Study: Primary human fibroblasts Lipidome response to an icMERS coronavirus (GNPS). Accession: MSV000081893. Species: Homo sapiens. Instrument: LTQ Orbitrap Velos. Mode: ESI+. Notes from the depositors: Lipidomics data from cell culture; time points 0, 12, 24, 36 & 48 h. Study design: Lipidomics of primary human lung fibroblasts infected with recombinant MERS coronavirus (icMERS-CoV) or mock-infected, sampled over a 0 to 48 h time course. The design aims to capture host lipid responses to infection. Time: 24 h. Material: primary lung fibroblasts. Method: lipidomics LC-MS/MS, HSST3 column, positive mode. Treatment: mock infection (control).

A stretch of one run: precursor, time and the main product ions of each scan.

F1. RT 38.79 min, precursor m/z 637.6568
312.376 (20), 326.389 (100), 327.180 (2), 525.326 (2), 577.631 (3), 581.352 (40), 582.360 (3), 619.586 (7), 620.544 (3), 629.196 (2)

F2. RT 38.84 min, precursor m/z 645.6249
334.336 (100), 490.491 (3), 532.489 (4), 533.508 (22), 542.521 (3), 585.577 (3), 587.342 (3), 598.609 (8), 627.543 (16), 628.627 (7)

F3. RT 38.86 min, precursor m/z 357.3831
114.994 (9), 209.175 (5), 226.975 (6), 231.186 (7), 245.136 (20), 301.290 (15), 311.212 (17), 312.341 (100), 339.204 (39), 340.158 (17)

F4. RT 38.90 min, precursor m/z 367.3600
123.099 (7), 255.294 (6), 269.323 (7), 283.284 (7), 307.327 (7), 309.386 (10), 311.280 (11), 331.332 (18), 349.346 (100), 350.399 (8)

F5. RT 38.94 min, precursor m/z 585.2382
211.164 (17), 339.993 (11), 524.627 (2), 525.394 (2), 528.537 (2), 529.484 (2), 549.508 (2), 566.494 (7), 568.047 (100), 568.757 (2)

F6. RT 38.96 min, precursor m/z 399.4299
191.081 (58), 231.170 (31), 232.191 (27), 255.249 (26), 256.237 (43), 299.197 (33), 300.182 (47), 337.401 (24), 382.366 (100), 383.296 (82)

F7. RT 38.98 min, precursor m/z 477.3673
403.298 (6), 405.484 (7), 417.429 (6), 419.473 (6), 421.368 (15), 431.507 (6), 445.447 (10), 458.451 (6), 459.461 (100), 460.373 (24)

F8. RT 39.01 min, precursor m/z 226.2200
86.107 (28), 126.904 (3), 142.091 (6), 166.186 (41), 167.156 (100), 167.918 (7), 180.219 (4), 184.230 (7), 208.199 (35), 209.189 (24)

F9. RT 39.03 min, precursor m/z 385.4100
149.120 (7), 255.233 (11), 259.242 (11), 297.161 (8), 311.325 (12), 324.363 (39), 325.339 (7), 329.301 (16), 367.267 (100), 368.375 (24)

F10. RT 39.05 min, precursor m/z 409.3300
123.051 (5), 151.185 (8), 165.168 (5), 349.304 (5), 351.420 (5), 373.383 (14), 377.282 (5), 390.415 (9), 391.416 (100), 392.403 (6)

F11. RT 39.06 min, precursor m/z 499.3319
387.208 (13), 443.270 (100), 499.333 (17)

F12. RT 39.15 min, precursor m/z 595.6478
108.045 (5), 305.056 (5), 389.150 (7), 399.100 (9), 427.130 (9), 455.161 (16), 483.192 (57), 483.262 (16), 511.223 (12), 539.254 (100)

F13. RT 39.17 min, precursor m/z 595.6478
483.241 (3), 521.529 (3), 535.509 (5), 537.482 (5), 539.331 (100), 540.318 (24), 559.764 (3), 563.619 (5), 577.499 (27), 578.536 (13)

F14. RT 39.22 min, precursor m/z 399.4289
101.060 (28), 111.044 (66), 129.054 (49), 175.111 (19), 199.073 (62), 231.174 (100), 273.221 (38), 353.360 (18), 371.068 (20), 381.392 (20)

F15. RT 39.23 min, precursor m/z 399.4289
129.055 (16), 199.158 (13), 231.178 (66), 255.223 (80), 273.266 (44), 299.203 (100), 353.398 (17), 381.308 (53), 382.403 (10), 399.434 (81)

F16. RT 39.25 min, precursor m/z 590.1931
527.569 (5), 529.526 (7), 530.559 (11), 531.739 (10), 543.578 (5), 554.651 (5), 558.563 (6), 571.597 (45), 572.588 (62), 573.489 (100)

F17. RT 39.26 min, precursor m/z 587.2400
211.128 (12), 213.198 (3), 341.087 (3), 342.069 (6), 527.561 (2), 529.566 (2), 541.612 (3), 555.541 (3), 568.274 (5), 570.007 (100)

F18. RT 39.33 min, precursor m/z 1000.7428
133.086 (2), 227.200 (96), 255.231 (100)

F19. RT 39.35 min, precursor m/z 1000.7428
227.179 (52), 228.006 (2), 255.211 (100), 256.083 (4), 271.323 (3), 299.296 (3), 359.357 (3), 387.431 (4), 982.652 (2), 983.860 (13)

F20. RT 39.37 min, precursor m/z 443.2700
317.335 (2), 331.223 (3), 369.238 (2), 383.308 (2), 386.469 (8), 387.292 (100), 388.266 (3), 407.486 (2), 425.436 (11), 426.460 (10)

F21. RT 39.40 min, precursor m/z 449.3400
123.016 (4), 165.084 (17), 183.199 (15), 361.390 (5), 389.471 (5), 391.432 (8), 393.342 (10), 413.433 (10), 431.488 (100), 432.457 (10)

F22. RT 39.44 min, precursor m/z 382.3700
270.329 (22), 271.336 (20), 272.343 (28), 310.363 (56), 322.370 (24), 323.363 (43), 340.398 (100), 350.397 (14), 354.430 (82), 364.416 (92)

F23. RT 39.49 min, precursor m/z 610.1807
149.045 (47), 221.084 (46), 239.094 (33), 281.051 (27), 285.009 (96), 299.061 (46), 344.976 (16), 355.069 (100), 400.984 (25), 418.995 (16)

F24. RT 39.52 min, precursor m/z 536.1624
149.045 (50), 167.055 (17), 221.084 (10), 223.063 (9), 281.051 (58), 299.061 (100), 341.017 (7), 344.976 (20), 359.028 (16), 415.036 (45)

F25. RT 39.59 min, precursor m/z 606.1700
265.325 (30), 267.283 (12), 531.735 (14), 545.679 (15), 546.601 (19), 548.498 (16), 570.677 (15), 587.657 (80), 588.602 (100), 589.557 (16)

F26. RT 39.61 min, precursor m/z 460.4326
113.016 (29), 125.118 (8), 131.011 (100), 359.375 (11), 400.291 (11), 404.367 (26), 424.482 (7), 425.333 (10), 442.436 (60), 443.346 (35)

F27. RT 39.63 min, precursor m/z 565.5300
489.470 (12), 505.441 (35), 507.605 (25), 509.335 (14), 519.552 (12), 529.552 (17), 533.555 (10), 546.920 (19), 547.599 (100), 548.499 (43)

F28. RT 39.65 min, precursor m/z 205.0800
95.120 (9), 109.104 (34), 135.029 (32), 145.032 (8), 147.024 (14), 149.143 (100), 149.875 (4), 164.031 (7), 177.180 (23), 187.216 (54)

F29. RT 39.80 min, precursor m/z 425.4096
295.303 (6), 337.281 (7), 351.204 (7), 365.305 (19), 366.314 (13), 369.373 (13), 383.411 (7), 389.400 (16), 407.380 (100), 408.354 (18)

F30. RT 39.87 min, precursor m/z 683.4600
429.115 (51), 502.487 (22), 552.746 (27), 607.305 (18), 623.530 (56), 624.554 (50), 625.489 (32), 664.703 (25), 665.693 (100), 666.498 (69)

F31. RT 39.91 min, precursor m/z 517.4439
251.243 (1), 363.344 (15), 405.347 (100), 406.264 (3), 445.433 (4), 459.465 (3), 461.424 (3), 499.464 (12), 500.427 (3), 502.460 (15)

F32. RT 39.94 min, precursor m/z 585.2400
211.181 (18), 340.009 (13), 371.319 (2), 472.501 (2), 529.427 (2), 552.627 (11), 553.584 (4), 566.705 (11), 568.121 (100), 568.911 (3)

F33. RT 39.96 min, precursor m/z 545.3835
457.418 (9), 471.417 (26), 485.487 (10), 487.555 (9), 488.381 (11), 489.355 (46), 500.407 (37), 526.546 (20), 527.528 (100), 528.416 (20)

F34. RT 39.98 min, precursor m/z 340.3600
270.268 (2), 280.326 (12), 282.327 (3), 284.304 (31), 290.203 (2), 298.340 (3), 311.354 (100), 312.332 (6), 322.340 (29), 323.312 (45)

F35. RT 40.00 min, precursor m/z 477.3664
403.358 (9), 417.450 (9), 419.388 (12), 420.383 (8), 421.370 (10), 431.438 (6), 441.440 (8), 445.392 (6), 459.454 (100), 460.378 (26)

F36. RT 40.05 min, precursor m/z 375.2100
149.142 (2), 151.165 (2), 249.176 (2), 263.192 (3), 317.257 (2), 319.169 (100), 320.106 (2), 357.286 (14), 358.416 (2), 359.289 (3)

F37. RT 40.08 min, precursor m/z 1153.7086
478.455 (41), 615.559 (47), 819.785 (46), 846.915 (97), 872.517 (36), 935.641 (40), 1094.953 (47), 1110.852 (36), 1121.779 (47), 1135.766 (100)

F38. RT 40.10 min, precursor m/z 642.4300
413.465 (3), 501.435 (13), 519.386 (28), 584.613 (2), 606.657 (2), 607.572 (3), 623.916 (2), 624.714 (13), 625.513 (100), 626.402 (2)

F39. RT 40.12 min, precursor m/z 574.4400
308.159 (22), 461.465 (17), 487.507 (47), 514.442 (20), 518.731 (15), 539.369 (15), 542.596 (14), 555.591 (32), 556.513 (100), 557.422 (36)

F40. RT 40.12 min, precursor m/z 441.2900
123.117 (15), 247.169 (15), 253.056 (12), 315.156 (100), 315.194 (31), 315.232 (11), 341.212 (16), 357.241 (34), 382.254 (14), 423.395 (18)

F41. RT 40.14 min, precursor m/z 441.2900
315.154 (39), 353.272 (14), 357.340 (21), 381.347 (30), 385.260 (45), 395.423 (13), 400.286 (55), 422.708 (20), 423.415 (100), 424.401 (37)

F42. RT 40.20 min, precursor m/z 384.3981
90.055 (3), 97.101 (2), 155.118 (4), 171.146 (2), 271.283 (3), 323.331 (100), 324.361 (2), 338.379 (3), 354.371 (2), 366.373 (15)

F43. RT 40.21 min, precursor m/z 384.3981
271.261 (7), 272.170 (2), 312.358 (3), 323.313 (100), 324.259 (6), 342.297 (5), 356.390 (9), 366.446 (40), 367.363 (39), 384.402 (26)

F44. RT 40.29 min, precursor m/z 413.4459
255.110 (14), 269.287 (26), 287.323 (20), 301.147 (40), 353.418 (26), 355.427 (10), 357.362 (22), 394.776 (14), 395.397 (100), 396.292 (33)

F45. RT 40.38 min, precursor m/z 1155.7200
627.785 (40), 775.628 (36), 806.745 (38), 925.584 (47), 934.075 (65), 991.634 (51), 1108.000 (36), 1111.909 (41), 1129.346 (41), 1137.891 (100)

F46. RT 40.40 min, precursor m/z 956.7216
227.201 (64), 228.008 (3), 255.243 (100), 256.050 (4), 271.320 (3), 299.294 (4), 359.277 (4), 387.344 (5), 938.638 (3), 939.804 (12)

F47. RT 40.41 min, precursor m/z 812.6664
95.086 (5), 110.021 (6), 120.966 (30), 184.073 (47), 207.998 (100), 375.208 (4), 475.349 (4), 569.498 (4), 605.548 (16), 627.531 (6)

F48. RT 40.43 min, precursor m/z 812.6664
207.970 (7), 326.385 (41), 431.351 (14), 487.411 (100), 488.103 (4), 605.740 (8), 627.662 (17), 714.687 (5), 725.648 (10), 794.808 (3)

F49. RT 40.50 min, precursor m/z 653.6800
255.277 (15), 283.312 (7), 326.391 (100), 565.472 (4), 593.615 (6), 595.615 (7), 597.526 (7), 621.643 (10), 635.572 (15), 636.477 (11)

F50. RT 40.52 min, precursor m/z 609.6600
149.045 (20), 221.084 (33), 239.094 (20), 281.051 (14), 285.009 (42), 299.061 (25), 355.069 (100), 400.984 (14), 417.420 (18), 418.994 (11)

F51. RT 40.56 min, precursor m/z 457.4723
203.182 (9), 229.247 (12), 325.317 (18), 397.219 (19), 399.332 (16), 401.305 (69), 402.358 (13), 429.480 (11), 439.430 (100), 440.442 (24)

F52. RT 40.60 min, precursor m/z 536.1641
149.045 (50), 167.055 (16), 221.084 (11), 223.063 (10), 281.051 (55), 299.061 (100), 341.017 (8), 344.976 (22), 359.028 (16), 415.036 (44)

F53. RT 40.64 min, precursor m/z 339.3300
95.110 (4), 97.081 (7), 111.108 (5), 123.108 (5), 137.112 (6), 249.247 (13), 265.246 (6), 267.231 (100), 321.283 (11), 322.337 (9)

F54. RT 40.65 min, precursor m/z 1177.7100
722.551 (1), 723.556 (1), 724.561 (2), 884.608 (13), 885.610 (41), 886.612 (100), 1133.718 (11), 1159.695 (3), 1177.708 (9)

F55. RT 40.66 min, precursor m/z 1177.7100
884.783 (17), 885.768 (44), 886.754 (100), 887.639 (4), 888.493 (1), 1133.870 (3), 1159.867 (6)

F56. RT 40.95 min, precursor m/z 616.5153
314.210 (23), 476.448 (38), 503.511 (18), 510.097 (20), 556.658 (19), 557.697 (21), 558.639 (57), 597.731 (23), 598.663 (100), 599.602 (55)

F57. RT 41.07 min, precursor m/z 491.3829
403.294 (5), 417.474 (8), 431.364 (17), 433.452 (13), 434.403 (11), 435.378 (20), 455.482 (10), 459.540 (6), 473.491 (100), 474.430 (9)

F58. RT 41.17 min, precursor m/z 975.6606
309.374 (47), 775.566 (21), 890.354 (52), 914.851 (23), 923.333 (29), 939.040 (23), 943.996 (19), 957.833 (100), 958.736 (34), 964.060 (22)

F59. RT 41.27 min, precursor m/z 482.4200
137.042 (4), 139.022 (3), 214.083 (8), 308.336 (100), 350.375 (3), 365.369 (5), 404.375 (8), 408.390 (9), 464.470 (27), 465.452 (33)

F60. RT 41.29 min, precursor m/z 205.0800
95.124 (11), 121.160 (10), 123.164 (10), 135.086 (43), 147.074 (15), 149.086 (100), 161.181 (18), 164.001 (18), 177.117 (25), 203.131 (8)

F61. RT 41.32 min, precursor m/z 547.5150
209.267 (3), 210.218 (100), 227.224 (28), 341.313 (6), 487.586 (3), 489.539 (4), 512.540 (5), 529.597 (28), 530.595 (90), 531.359 (3)

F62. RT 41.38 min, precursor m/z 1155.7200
651.496 (35), 753.508 (34), 857.627 (39), 915.624 (39), 949.081 (35), 953.628 (38), 1033.818 (42), 1093.824 (100), 1112.991 (89), 1120.388 (35)

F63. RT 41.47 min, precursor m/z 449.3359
123.037 (5), 336.409 (5), 389.406 (7), 391.466 (16), 393.298 (19), 413.487 (8), 417.448 (6), 430.519 (6), 431.443 (100), 432.377 (11)

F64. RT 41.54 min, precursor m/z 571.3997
371.366 (12), 497.549 (10), 511.224 (19), 513.505 (17), 515.507 (19), 539.569 (13), 552.568 (32), 553.567 (100), 554.552 (36), 562.928 (22)

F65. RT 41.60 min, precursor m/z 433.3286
85.092 (21), 127.074 (55), 141.030 (62), 275.034 (91), 289.140 (100), 293.105 (46), 307.185 (39), 320.899 (51), 322.910 (40), 415.450 (47)

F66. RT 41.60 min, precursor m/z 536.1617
149.045 (52), 167.055 (15), 221.084 (11), 223.063 (9), 281.051 (55), 299.061 (100), 341.017 (8), 344.976 (21), 359.028 (17), 415.036 (45)

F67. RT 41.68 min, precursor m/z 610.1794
149.045 (20), 221.084 (29), 239.095 (19), 281.051 (14), 285.009 (39), 299.061 (26), 355.070 (100), 400.984 (14), 415.036 (10), 418.995 (9)

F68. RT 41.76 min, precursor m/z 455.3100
245.269 (18), 315.250 (26), 329.281 (12), 397.344 (13), 399.463 (18), 413.442 (42), 423.504 (22), 436.512 (26), 437.437 (100), 438.472 (26)

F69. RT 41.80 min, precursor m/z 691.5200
184.081 (100), 435.372 (4), 559.562 (3), 617.552 (4), 631.574 (10), 632.531 (2), 633.696 (6), 672.814 (3), 673.678 (33), 674.651 (12)

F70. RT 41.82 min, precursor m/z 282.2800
95.084 (5), 109.089 (6), 111.141 (6), 121.143 (7), 125.145 (10), 212.239 (6), 240.195 (5), 247.267 (34), 264.287 (100), 265.260 (81)

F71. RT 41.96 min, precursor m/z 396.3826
111.069 (6), 129.019 (9), 268.290 (57), 284.326 (11), 338.386 (19), 340.373 (5), 364.390 (5), 378.424 (100), 379.386 (19), 396.388 (24)

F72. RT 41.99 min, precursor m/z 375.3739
207.152 (17), 319.243 (29), 357.389 (100)

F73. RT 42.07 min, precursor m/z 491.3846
222.260 (4), 403.389 (4), 419.492 (6), 431.397 (18), 433.469 (10), 459.448 (9), 463.479 (7), 472.524 (9), 473.539 (100), 474.425 (9)

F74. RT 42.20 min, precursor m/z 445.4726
132.146 (100), 305.276 (3), 307.317 (7), 315.291 (6), 341.180 (3), 389.379 (6), 427.417 (38), 429.171 (63), 430.062 (3), 445.476 (32)

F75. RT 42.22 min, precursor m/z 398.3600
146.032 (73), 296.306 (4), 338.397 (4), 351.360 (4), 352.384 (6), 356.423 (36), 368.415 (5), 379.451 (8), 380.446 (100), 381.367 (16)

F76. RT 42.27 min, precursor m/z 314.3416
71.101 (31), 156.958 (14), 158.181 (12), 181.137 (20), 182.179 (19), 190.161 (13), 239.271 (21), 253.288 (17), 258.188 (19), 297.370 (100)

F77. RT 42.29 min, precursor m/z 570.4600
123.117 (46), 124.120 (19), 311.294 (5), 312.297 (7), 328.321 (4), 329.324 (7), 368.352 (47), 369.355 (100), 370.358 (47), 570.462 (78)

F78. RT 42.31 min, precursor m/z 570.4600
312.329 (4), 328.356 (2), 329.343 (4), 368.391 (44), 369.379 (100), 370.364 (27), 395.403 (2), 451.464 (4), 552.633 (2), 553.525 (3)

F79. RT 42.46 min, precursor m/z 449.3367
123.129 (10), 151.158 (5), 165.178 (5), 391.482 (11), 393.362 (9), 413.453 (10), 417.481 (5), 430.432 (4), 431.505 (100), 432.470 (6)

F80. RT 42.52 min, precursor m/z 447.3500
85.070 (8), 141.088 (36), 289.310 (50), 307.292 (30), 315.349 (16), 389.425 (11), 391.171 (16), 429.445 (100), 430.421 (17), 431.171 (60)

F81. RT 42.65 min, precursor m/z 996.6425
227.254 (13), 492.344 (15), 619.443 (12), 840.807 (13), 911.384 (15), 937.043 (17), 960.847 (12), 961.879 (13), 978.681 (100), 979.587 (39)

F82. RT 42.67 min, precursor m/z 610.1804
149.045 (17), 221.084 (24), 227.200 (17), 239.095 (16), 255.231 (18), 281.051 (13), 283.263 (16), 285.009 (28), 299.061 (22), 355.069 (100)

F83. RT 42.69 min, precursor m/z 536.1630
149.045 (48), 167.055 (16), 221.084 (10), 223.063 (10), 281.051 (55), 299.061 (100), 341.018 (9), 344.976 (20), 359.028 (17), 415.036 (43)

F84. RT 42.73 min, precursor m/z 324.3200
197.052 (8), 203.944 (6), 251.307 (9), 264.275 (10), 265.181 (12), 266.301 (11), 280.307 (12), 297.289 (8), 306.324 (100), 307.306 (40)

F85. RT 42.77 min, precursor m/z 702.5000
183.996 (100), 351.386 (5), 429.395 (5), 503.358 (9), 540.590 (13), 642.685 (3), 644.479 (4), 683.656 (3), 684.555 (16), 685.638 (20)

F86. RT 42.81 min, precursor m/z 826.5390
184.050 (66), 641.638 (24), 739.719 (48), 741.314 (29), 767.532 (30), 768.693 (15), 782.900 (14), 801.999 (13), 808.651 (100), 809.504 (17)

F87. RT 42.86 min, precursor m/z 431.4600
98.984 (23), 118.123 (100), 208.953 (11), 210.950 (5), 314.342 (98), 320.919 (3), 343.015 (2), 361.026 (4)

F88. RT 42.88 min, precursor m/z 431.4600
118.091 (17), 208.979 (2), 314.372 (100), 315.176 (2), 318.979 (7), 320.948 (15), 343.069 (6), 375.270 (1), 413.389 (6), 414.414 (2)

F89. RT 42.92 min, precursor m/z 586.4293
492.762 (13), 513.507 (8), 526.515 (15), 528.539 (21), 529.524 (18), 530.438 (15), 542.527 (12), 550.500 (11), 568.571 (100), 569.596 (48)

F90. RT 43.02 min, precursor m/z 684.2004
149.045 (42), 167.055 (13), 221.084 (34), 225.043 (37), 239.094 (24), 285.009 (36), 299.062 (20), 341.018 (46), 355.069 (31), 359.028 (100)

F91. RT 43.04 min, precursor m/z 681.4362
106.887 (9), 116.859 (7), 184.073 (100), 185.077 (12), 227.201 (18), 363.169 (16), 477.403 (7), 556.470 (41), 557.473 (29), 652.591 (7)

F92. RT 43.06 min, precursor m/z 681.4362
556.652 (43), 557.668 (51), 569.617 (31), 621.644 (27), 623.645 (25), 625.597 (19), 649.792 (20), 662.893 (26), 663.619 (100), 664.603 (35)

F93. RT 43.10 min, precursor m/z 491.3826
403.225 (7), 417.435 (6), 431.399 (25), 433.495 (9), 434.494 (14), 435.380 (7), 455.536 (8), 472.845 (8), 473.527 (100), 474.421 (11)

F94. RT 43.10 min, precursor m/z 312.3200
311.294 (22), 312.171 (1), 312.231 (11), 312.326 (100)

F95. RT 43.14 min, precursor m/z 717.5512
184.060 (100), 184.878 (5), 444.355 (3), 604.750 (1), 619.733 (1), 657.624 (3), 658.712 (1), 659.753 (4), 699.627 (34), 700.609 (4)

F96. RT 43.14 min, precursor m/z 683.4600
123.042 (9), 138.908 (7), 181.084 (7), 195.098 (7), 296.330 (12), 300.325 (13), 314.341 (53), 370.403 (74), 552.607 (100), 558.488 (10)

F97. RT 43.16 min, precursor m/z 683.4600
355.165 (22), 429.130 (69), 552.710 (100), 623.557 (28), 624.498 (38), 625.720 (36), 647.385 (23), 664.797 (69), 665.655 (94), 666.543 (43)

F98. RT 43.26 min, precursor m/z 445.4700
132.083 (100), 132.935 (2), 189.196 (4), 287.135 (3), 289.248 (4), 305.227 (2), 307.294 (7), 427.517 (14), 429.102 (46), 445.476 (19)

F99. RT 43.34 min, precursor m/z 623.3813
91.054 (1), 95.086 (1), 109.101 (1), 399.136 (8), 455.198 (58), 511.261 (100), 567.323 (24), 623.387 (2)

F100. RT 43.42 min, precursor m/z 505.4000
407.392 (7), 431.412 (7), 445.450 (9), 447.464 (7), 449.530 (6), 469.490 (6), 473.563 (6), 487.504 (100), 488.284 (10), 496.974 (5)

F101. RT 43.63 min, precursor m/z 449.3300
123.109 (5), 151.121 (4), 165.129 (5), 389.474 (4), 391.384 (17), 393.465 (6), 407.462 (4), 417.479 (5), 430.795 (6), 431.510 (100)

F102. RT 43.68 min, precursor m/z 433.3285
85.080 (19), 127.066 (40), 141.058 (51), 149.023 (20), 275.096 (100), 289.130 (94), 293.160 (18), 320.866 (31), 322.936 (17), 415.496 (36)

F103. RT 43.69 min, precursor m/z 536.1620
149.045 (52), 167.055 (16), 221.084 (10), 223.063 (11), 281.051 (61), 299.062 (100), 341.017 (8), 344.976 (23), 359.028 (15), 415.036 (50)

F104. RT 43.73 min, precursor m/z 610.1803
149.045 (47), 221.084 (49), 239.094 (32), 281.051 (26), 285.009 (100), 299.061 (50), 344.976 (16), 355.069 (81), 400.984 (25), 418.995 (17)

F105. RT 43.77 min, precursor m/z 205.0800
83.083 (29), 111.129 (12), 135.094 (91), 145.176 (88), 147.026 (45), 149.167 (59), 164.086 (38), 187.208 (100), 188.056 (13), 191.118 (22)

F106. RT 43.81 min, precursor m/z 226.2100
100.136 (17), 136.104 (6), 141.146 (10), 150.197 (34), 154.174 (4), 166.195 (54), 167.148 (100), 168.109 (9), 180.223 (5), 208.254 (44)

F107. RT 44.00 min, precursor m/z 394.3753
109.116 (8), 137.092 (7), 149.078 (11), 151.138 (8), 191.151 (19), 233.191 (7), 335.234 (6), 337.415 (6), 359.377 (42), 377.417 (100)

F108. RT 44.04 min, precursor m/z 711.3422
95.086 (4), 109.101 (4), 123.117 (3), 155.010 (11), 184.073 (100), 185.076 (9), 211.036 (8), 309.278 (5), 398.401 (3), 527.464 (4)

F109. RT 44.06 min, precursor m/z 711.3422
184.079 (1), 337.360 (3), 580.795 (2), 651.557 (4), 652.793 (1), 653.662 (1), 655.610 (2), 692.634 (6), 693.738 (18), 694.447 (100)

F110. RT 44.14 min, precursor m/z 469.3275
329.186 (71), 409.287 (28), 411.486 (10), 413.316 (14), 423.480 (12), 436.507 (11), 450.518 (56), 451.454 (100), 452.438 (43), 460.952 (13)

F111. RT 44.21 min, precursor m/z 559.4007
459.502 (6), 485.428 (11), 499.425 (13), 501.512 (49), 502.542 (10), 503.439 (12), 523.534 (9), 540.616 (10), 541.577 (100), 542.492 (27)

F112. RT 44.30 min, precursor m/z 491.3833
123.086 (5), 403.308 (4), 431.437 (23), 433.497 (5), 435.477 (6), 445.538 (5), 472.533 (4), 473.557 (100), 474.523 (7), 483.176 (3)

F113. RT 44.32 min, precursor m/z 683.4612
341.062 (14), 355.222 (17), 370.409 (12), 429.145 (100), 552.702 (21), 623.624 (7), 625.635 (7), 664.909 (6), 665.692 (20), 666.580 (8)

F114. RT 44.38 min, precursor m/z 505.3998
377.446 (5), 417.091 (6), 431.401 (7), 445.481 (11), 447.476 (10), 449.371 (20), 469.496 (8), 473.411 (7), 487.502 (100), 488.593 (12)

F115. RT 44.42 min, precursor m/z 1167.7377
699.836 (42), 828.672 (47), 843.049 (47), 865.778 (71), 872.074 (74), 1054.844 (43), 1102.128 (43), 1110.129 (41), 1141.140 (100), 1149.983 (42)

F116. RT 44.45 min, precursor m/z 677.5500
104.107 (1), 125.000 (2), 184.073 (100), 185.077 (28), 186.077 (13)

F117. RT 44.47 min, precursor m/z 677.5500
184.029 (100), 185.004 (33), 186.007 (13), 555.446 (7), 617.679 (2), 621.392 (8), 633.670 (1), 658.781 (1), 659.613 (24), 660.585 (2)

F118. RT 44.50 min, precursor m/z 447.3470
83.056 (3), 85.081 (19), 99.066 (16), 141.032 (81), 148.958 (5), 166.973 (6), 289.081 (85), 307.144 (100), 429.410 (6), 431.208 (3)
